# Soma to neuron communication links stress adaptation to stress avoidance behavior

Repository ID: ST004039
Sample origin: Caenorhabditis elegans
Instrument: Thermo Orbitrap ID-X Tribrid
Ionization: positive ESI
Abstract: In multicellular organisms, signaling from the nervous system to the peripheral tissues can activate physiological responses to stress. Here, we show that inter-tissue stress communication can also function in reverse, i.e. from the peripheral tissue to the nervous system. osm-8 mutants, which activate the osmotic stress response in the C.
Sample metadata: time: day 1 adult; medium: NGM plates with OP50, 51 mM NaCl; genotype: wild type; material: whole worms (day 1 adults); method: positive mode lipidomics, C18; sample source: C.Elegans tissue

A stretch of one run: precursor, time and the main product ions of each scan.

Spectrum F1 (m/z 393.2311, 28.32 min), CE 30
strong (>30%): 50.3728 54.7545 71.1779 88.1123 94.5724 101.9900 127.4518 164.3775 331.9181

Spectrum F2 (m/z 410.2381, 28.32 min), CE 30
strong (>30%): 88.1113 89.0389 97.0645 113.8879 155.8411 231.2179 264.2380

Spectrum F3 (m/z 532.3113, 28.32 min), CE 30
strong (>30%): 71.8187 115.5545 154.2912 409.2682 483.6492 525.5685

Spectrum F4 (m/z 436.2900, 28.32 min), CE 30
strong (>30%): 70.0981 265.0442 307.6682 320.6915 368.6808

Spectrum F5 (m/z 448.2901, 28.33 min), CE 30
strong (>30%): 88.1119
medium (5-30%): 99.0440 142.8602 195.9268

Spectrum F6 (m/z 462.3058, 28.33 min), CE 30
strong (>30%): 88.1120 97.9701 99.0438 102.1284 367.9504 404.6572 455.9208

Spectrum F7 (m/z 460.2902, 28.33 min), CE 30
strong (>30%): 65.8074 79.0138 83.3614 93.8731 96.5715 119.0856 137.2904 218.5744 235.5874

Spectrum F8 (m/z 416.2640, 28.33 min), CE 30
strong (>30%): 77.9455 88.1121 102.1281 135.8336
medium (5-30%): 64.9304 71.9063

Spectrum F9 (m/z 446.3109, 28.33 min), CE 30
strong (>30%): 69.0477 88.1120 330.8825
medium (5-30%): 139.0757

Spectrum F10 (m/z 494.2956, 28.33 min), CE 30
strong (>30%): 77.0140 97.0644 99.0443 100.3909 106.8232

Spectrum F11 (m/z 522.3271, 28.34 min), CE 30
strong (>30%): 97.0645 99.0439 111.0910 175.1726 228.2335 263.2018 280.8976 293.1713 296.2062 338.1054 371.3967 456.9167

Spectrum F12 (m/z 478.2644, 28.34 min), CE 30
strong (>30%): 59.0603 63.0705 71.9007 97.0646 99.0433 113.0594 137.0968 394.0722 402.1653

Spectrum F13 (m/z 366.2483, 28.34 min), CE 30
strong (>30%): 62.6904 97.0653 99.3102 151.6697 270.8036

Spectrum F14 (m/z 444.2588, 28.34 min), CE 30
strong (>30%): 74.3724 88.1119 108.3245 123.0804 168.3405

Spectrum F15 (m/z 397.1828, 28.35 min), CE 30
strong (>30%): 62.0928 329.1267 329.6666 397.1802

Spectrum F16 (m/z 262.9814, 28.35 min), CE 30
strong (>30%): 104.9922
medium (5-30%): 63.6416 63.7723 68.5177 105.3175 106.7168 120.3160 123.0806 155.4944 169.0858

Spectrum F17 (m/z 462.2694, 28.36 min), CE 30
strong (>30%): 67.9353 88.1120 99.0435 102.1281 144.0505 161.0799 264.7760

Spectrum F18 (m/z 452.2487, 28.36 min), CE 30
strong (>30%): 74.0961 88.1118 148.9693 238.1760 440.1000

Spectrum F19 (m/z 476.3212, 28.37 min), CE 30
strong (>30%): 88.1120 97.0644 123.9021

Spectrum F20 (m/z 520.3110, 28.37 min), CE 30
strong (>30%): 78.8459 94.3270 95.0400 120.3556 406.9823

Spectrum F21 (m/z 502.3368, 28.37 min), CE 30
strong (>30%): 64.3857 68.8642 88.1121 113.2066 207.6435 282.1490

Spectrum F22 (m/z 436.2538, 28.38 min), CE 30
strong (>30%): 63.8447 84.9289 99.0437 404.4896

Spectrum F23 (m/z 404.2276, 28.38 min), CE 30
strong (>30%): 88.1119
medium (5-30%): 51.4289 107.7572 136.9659

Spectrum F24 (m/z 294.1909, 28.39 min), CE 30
strong (>30%): 69.6774 100.5663 111.3503 136.1852

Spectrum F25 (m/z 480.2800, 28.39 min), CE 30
strong (>30%): 99.0442 123.0801 313.6646 328.3843

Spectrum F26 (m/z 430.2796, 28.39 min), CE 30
strong (>30%): 59.0605 66.9649 88.1120 367.7556

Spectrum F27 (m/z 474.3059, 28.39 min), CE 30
strong (>30%): 64.0103 88.1116 123.0803 357.9907

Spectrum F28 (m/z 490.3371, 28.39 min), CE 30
strong (>30%): 59.0603 88.1118 98.9671 99.0432 101.0595 197.1161 232.1085 347.2856 387.1313
medium (5-30%): 365.9587

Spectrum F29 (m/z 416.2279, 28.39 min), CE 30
strong (>30%): 63.0381 74.0963 88.1123 95.9402 109.0645 221.0571

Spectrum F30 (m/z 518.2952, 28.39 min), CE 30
strong (>30%): 82.8194 85.7458 109.3823 126.4587 353.6855

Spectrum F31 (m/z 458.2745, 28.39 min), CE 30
strong (>30%): 53.6085 55.8435 65.4316 71.6328 88.1117 328.3069 429.9379

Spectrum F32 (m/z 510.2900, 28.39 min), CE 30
strong (>30%): 59.4422 76.6858 78.9018

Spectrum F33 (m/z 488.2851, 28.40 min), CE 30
strong (>30%): 75.8660 88.1118 229.7220 249.6598 286.3037 329.4209 427.0211

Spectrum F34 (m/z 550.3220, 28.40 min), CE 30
strong (>30%): 59.0603 60.4077 66.2157 92.5993 93.0915 150.5285 157.7773 171.1035

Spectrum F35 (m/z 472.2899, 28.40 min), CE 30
strong (>30%): 59.0599 75.3168 317.6069

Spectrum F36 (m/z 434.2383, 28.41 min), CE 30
strong (>30%): 59.0604 74.0964 88.1122 99.0437 226.1873

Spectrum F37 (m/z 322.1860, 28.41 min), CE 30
strong (>30%): 57.0334 126.9981 192.8183

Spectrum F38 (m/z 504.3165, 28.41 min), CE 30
strong (>30%): 59.0600 88.1120 90.9428 97.0647 122.0006 206.8688 467.1193
medium (5-30%): 109.0191

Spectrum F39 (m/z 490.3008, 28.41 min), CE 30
strong (>30%): 59.0603 74.0962 88.1119 97.0645

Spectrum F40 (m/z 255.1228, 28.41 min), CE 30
strong (>30%): 97.0648 101.8961 111.0443 137.0964 167.1081 195.1380

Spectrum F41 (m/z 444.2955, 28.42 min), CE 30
strong (>30%): 88.1118 89.1078 99.9695 122.0376 174.0059 297.7252 302.9673 365.9996 398.4911 437.8922

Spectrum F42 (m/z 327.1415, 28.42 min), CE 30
strong (>30%): 84.1042 120.4278 309.6775

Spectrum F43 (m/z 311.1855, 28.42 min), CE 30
strong (>30%): 61.9421 112.1044 203.8958 269.9093

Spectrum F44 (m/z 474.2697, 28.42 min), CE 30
strong (>30%): 55.0065 64.9953 69.9245 88.1119 97.0649 159.8566 337.0794

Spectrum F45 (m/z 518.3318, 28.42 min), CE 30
strong (>30%): 59.0605 88.1119 97.0643 100.1113

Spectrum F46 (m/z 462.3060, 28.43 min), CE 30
strong (>30%): 59.0602 88.1119 97.0648 99.0443 102.1281 124.9866 169.0872

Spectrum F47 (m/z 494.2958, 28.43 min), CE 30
strong (>30%): 98.4937 304.5887 402.1873 444.0503

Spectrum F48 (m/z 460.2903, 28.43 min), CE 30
strong (>30%): 59.0604 88.1116 119.2514 131.2069 143.7006 148.6341 215.7377

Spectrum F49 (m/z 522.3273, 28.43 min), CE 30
strong (>30%): 88.1125 97.0647 169.1584 269.0502 397.7980 436.1024 466.1612

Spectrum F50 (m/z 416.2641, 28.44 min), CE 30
strong (>30%): 58.6576 60.2130 78.9317 88.1119 122.4448 354.2057

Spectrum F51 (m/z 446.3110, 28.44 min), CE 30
strong (>30%): 88.1121
medium (5-30%): 51.8971 53.0796 97.0644
